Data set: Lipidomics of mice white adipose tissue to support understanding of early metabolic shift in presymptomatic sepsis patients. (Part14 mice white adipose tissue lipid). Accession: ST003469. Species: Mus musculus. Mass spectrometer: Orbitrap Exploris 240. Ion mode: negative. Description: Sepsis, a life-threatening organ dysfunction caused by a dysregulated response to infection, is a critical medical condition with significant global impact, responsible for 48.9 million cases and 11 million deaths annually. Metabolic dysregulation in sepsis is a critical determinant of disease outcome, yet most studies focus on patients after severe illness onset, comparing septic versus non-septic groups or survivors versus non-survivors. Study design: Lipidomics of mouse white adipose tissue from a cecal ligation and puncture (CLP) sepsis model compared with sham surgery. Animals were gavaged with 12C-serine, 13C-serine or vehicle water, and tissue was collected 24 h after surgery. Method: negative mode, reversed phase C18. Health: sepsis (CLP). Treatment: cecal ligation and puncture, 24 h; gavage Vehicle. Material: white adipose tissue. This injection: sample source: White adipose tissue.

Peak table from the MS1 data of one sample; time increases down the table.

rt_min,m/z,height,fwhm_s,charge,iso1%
9.67,801.126,1.3e5,14,-,-
9.69,827.628,1.6e5,10,-,-
9.70,760.528,2.0e5,10,1,52
9.73,697.346,2.1e5,7,1,41
9.74,724.309,1.6e5,8,1,47
9.75,774.544,1.8e5,11,-,-
9.76,696.486,1.3e5,7,1,40
9.78,724.528,7.5e5,14,1,49
9.78,766.539,5.0e5,9,1,50
9.80,652.473,5.1e5,10,1,56
9.80,536.504,2.7e5,8,1,46
9.80,608.506,2.3e5,6,-,-
9.80,1016.087,1.5e5,8,1,54
9.82,1085.128,6.0e5,9,1,109
9.82,990.565,5.1e5,15,-,-
9.82,203.087,2.7e5,14,-,-
9.82,743.139,1.9e5,12,-,-
9.82,969.574,1.3e5,12,-,-
9.83,202.079,8.9e5,14,-,-
9.83,924.584,3.5e5,12,-,-
9.83,1045.518,3.2e5,11,-,-
9.83,1059.568,2.5e5,12,-,-
9.83,1013.088,2.4e5,8,-,-
9.83,1114.508,2.4e5,14,-,-
9.83,522.195,1.5e5,16,-,-
9.83,810.527,1.4e5,13,1,49
9.83,1182.495,1.3e5,16,1,62
9.84,1014.090,2.6e5,8,1,92
9.84,593.122,2.6e5,9,1,54
9.84,938.552,2.4e5,12,1,80
9.84,912.549,2.4e5,13,-,-
9.84,907.557,1.9e5,11,1,37
9.84,1054.542,1.3e5,11,-,-
9.85,858.526,4.2e5,11,1,52
9.85,991.569,2.3e5,14,1,42
9.85,1120.525,1.9e5,15,-,-
9.85,1000.522,1.9e5,11,1,61
9.85,968.571,1.8e5,12,-,-
9.85,974.523,1.7e5,14,-,-
9.85,877.215,1.6e5,10,1,85
9.85,744.140,1.3e5,9,-,-
9.86,844.562,7.2e5,12,1,51
9.86,461.116,3.1e5,8,1,35
9.86,920.497,2.6e5,12,1,40
9.86,297.047,2.0e5,12,1,23
9.86,231.932,1.7e5,20,-,-
9.86,988.484,1.4e5,11,1,46
9.86,1068.510,1.3e5,12,1,81
9.86,951.233,1.3e5,10,-,-
9.87,894.155,2.5e5,12,-,-
9.87,1060.572,1.5e5,12,-,-
9.87,1046.521,1.4e5,13,-,-
9.87,1115.510,1.3e5,12,1,37
9.88,1052.536,5.1e5,14,1,59
9.88,906.553,3.3e5,12,-,-
9.88,871.581,2.9e5,13,-,-
9.88,914.550,1.6e5,14,1,50
9.88,913.553,1.5e5,12,-,-
9.90,1113.506,2.1e5,13,-,-
9.90,1042.510,1.5e5,14,1,55
9.90,896.154,1.4e5,13,1,53
9.90,1006.538,1.3e5,12,-,-
9.91,898.577,3.2e5,14,1,45
9.91,996.075,2.3e5,12,-,-
9.91,1006.106,1.4e5,8,1,98
9.91,983.044,1.3e5,9,-,-
9.92,992.073,3.6e5,8,1,76
9.92,1058.041,2.0e5,10,-,-
9.92,963.119,1.8e5,9,1,93
9.92,1057.043,1.8e5,7,-,-
9.92,960.548,1.7e5,16,1,54
9.92,977.149,1.4e5,10,1,75
9.94,1040.120,1.3e5,10,-,-
9.95,1025.160,4.1e5,12,1,91
9.95,997.076,2.0e5,12,1,86
9.95,984.042,1.8e5,9,1,63
9.95,1048.011,1.7e5,8,1,71
9.95,713.512,1.6e5,28,1,52
9.96,1056.043,1.7e5,9,-,-
9.97,982.044,1.6e5,9,-,-
9.98,1071.166,4.2e5,9,1,108
9.99,880.606,5.4e5,11,1,52
10.01,725.442,3.2e5,11,1,50
10.03,734.338,6.6e5,10,1,41
10.03,261.892,2.8e5,15,-,-
10.03,494.106,1.4e5,14,1,29
10.04,721.468,3.9e5,9,1,36
10.04,652.484,1.3e5,9,-,-
10.06,653.481,5.0e5,10,1,42
10.06,736.528,1.8e5,14,-,-
10.06,372.901,1.3e5,14,-,-
10.06,310.931,1.3e5,12,-,-
10.07,728.304,4.6e5,9,1,38
10.07,242.943,2.9e5,13,-,-
10.07,440.889,1.6e5,12,-,-
10.07,492.109,1.5e5,14,-,-
10.08,221.842,5.1e5,14,-,-
10.08,229.920,2.6e5,18,-,-
10.09,217.866,2.9e5,17,-,-
10.09,257.819,1.8e5,11,-,-
10.10,219.845,7.7e5,14,-,-
10.10,205.840,4.0e5,14,-,-
10.10,207.837,3.9e5,16,-,-
10.10,263.889,1.9e5,16,-,-
10.10,288.936,1.9e5,15,-,-
10.10,255.822,1.8e5,12,-,-
10.10,209.834,1.4e5,13,-,-
10.11,215.868,4.5e5,18,-,-
10.11,1021.181,1.8e5,8,1,64
10.13,1019.181,1.3e5,8,1,85
10.13,1082.120,1.3e5,7,1,80
10.14,210.950,7.5e5,138,-,-
10.14,748.528,4.3e5,12,1,53
10.15,256.955,6.1e5,140,-,-
10.15,299.002,3.3e5,138,-,-
10.16,777.612,2.9e5,7,1,53
10.16,1158.494,2.0e5,20,-,-
10.18,743.139,4.1e5,10,-,-
10.18,766.539,3.4e5,10,1,68
10.18,346.018,2.0e5,56,-,-
10.18,1019.512,1.3e5,18,-,-
10.19,983.206,3.5e5,8,1,88
10.19,1045.517,1.3e5,18,-,-
10.20,966.565,6.3e5,17,1,54
10.20,724.528,3.7e5,14,1,53
10.20,950.522,2.6e5,16,-,-
10.20,1091.509,1.7e5,18,-,-
10.20,818.159,1.5e5,7,-,-
10.21,883.556,3.2e5,14,-,-
10.22,888.550,3.7e5,18,-,-
10.22,595.100,3.5e5,9,1,62
10.22,555.384,3.5e5,9,1,39
10.22,915.560,2.8e5,16,-,-
10.22,817.158,1.6e5,9,-,-
10.23,1021.519,4.7e5,15,-,-
10.23,822.562,4.6e5,16,-,-
10.23,1029.539,4.0e5,17,1,42
10.23,1013.199,2.5e5,11,1,67
10.23,1037.117,2.2e5,9,1,84
10.23,676.513,1.7e5,10,1,38
10.23,1081.187,1.6e5,10,-,-
10.23,1079.187,1.4e5,12,1,92
10.24,203.087,3.7e5,11,-,-
10.24,1072.166,2.1e5,11,-,-
10.24,921.151,2.0e5,9,1,78
10.24,203.074,1.8e5,9,-,-
10.25,221.025,8.3e5,22,-,-
10.25,608.526,7.0e5,8,1,35
10.25,882.553,5.1e5,16,-,-
10.25,847.580,5.0e5,14,-,-
10.25,493.242,4.8e5,47,1,33
10.25,944.570,3.1e5,14,1,70
10.25,770.563,1.9e5,4,-,-
10.25,1018.512,1.4e5,21,-,-
10.26,1028.536,7.3e5,18,-,-
10.26,1035.568,4.1e5,14,1,64
10.26,1011.201,3.3e5,11,1,81
10.26,1022.520,2.5e5,15,1,42
10.26,1036.117,2.3e5,9,-,-
10.26,239.903,1.9e5,24,-,-
10.26,968.572,1.8e5,13,-,-
10.26,522.195,1.5e5,20,1,40
10.26,1039.118,1.4e5,10,-,-
10.26,1017.522,1.3e5,15,-,-
10.27,914.552,4.2e5,14,-,-
10.27,976.521,2.7e5,14,1,61
10.27,823.564,2.7e5,13,1,22
10.30,1089.506,2.8e5,17,-,-
10.30,848.584,2.4e5,16,-,-
10.30,992.567,1.9e5,10,1,43
10.31,1151.477,1.5e5,18,-,-
10.32,1090.507,3.8e5,17,-,-
10.32,982.540,2.0e5,18,-,-
10.32,491.359,1.9e5,19,-,-
10.33,770.383,2.0e5,12,-,-
10.33,1044.508,1.8e5,17,-,-
10.34,1096.525,2.6e5,19,1,53
10.34,207.976,2.5e5,22,-,-
10.34,889.551,2.0e5,17,1,85
10.34,957.120,1.5e5,8,-,-
10.34,951.529,1.4e5,19,-,-
10.34,1034.554,1.4e5,18,-,-
10.35,954.122,4.3e5,10,1,93
10.35,956.536,1.4e5,18,-,-
10.36,751.458,8.8e5,10,1,49
10.36,953.122,4.4e5,10,-,-
10.37,935.111,1.9e5,14,-,-
10.37,784.511,1.5e5,14,1,44
10.37,771.385,1.3e5,10,-,-
10.38,762.351,4.5e5,9,-,-
10.38,1032.156,1.4e5,9,1,34
10.39,679.496,9.1e5,9,1,38
10.39,229.874,2.2e5,14,-,-
10.40,747.484,4.5e5,7,1,41
10.40,678.499,2.5e5,9,-,-
10.40,795.466,1.7e5,9,1,35
10.42,760.354,6.9e5,9,1,49
10.42,502.138,2.0e5,9,1,31
10.42,763.354,1.9e5,9,1,56
10.42,924.594,1.4e5,11,1,55
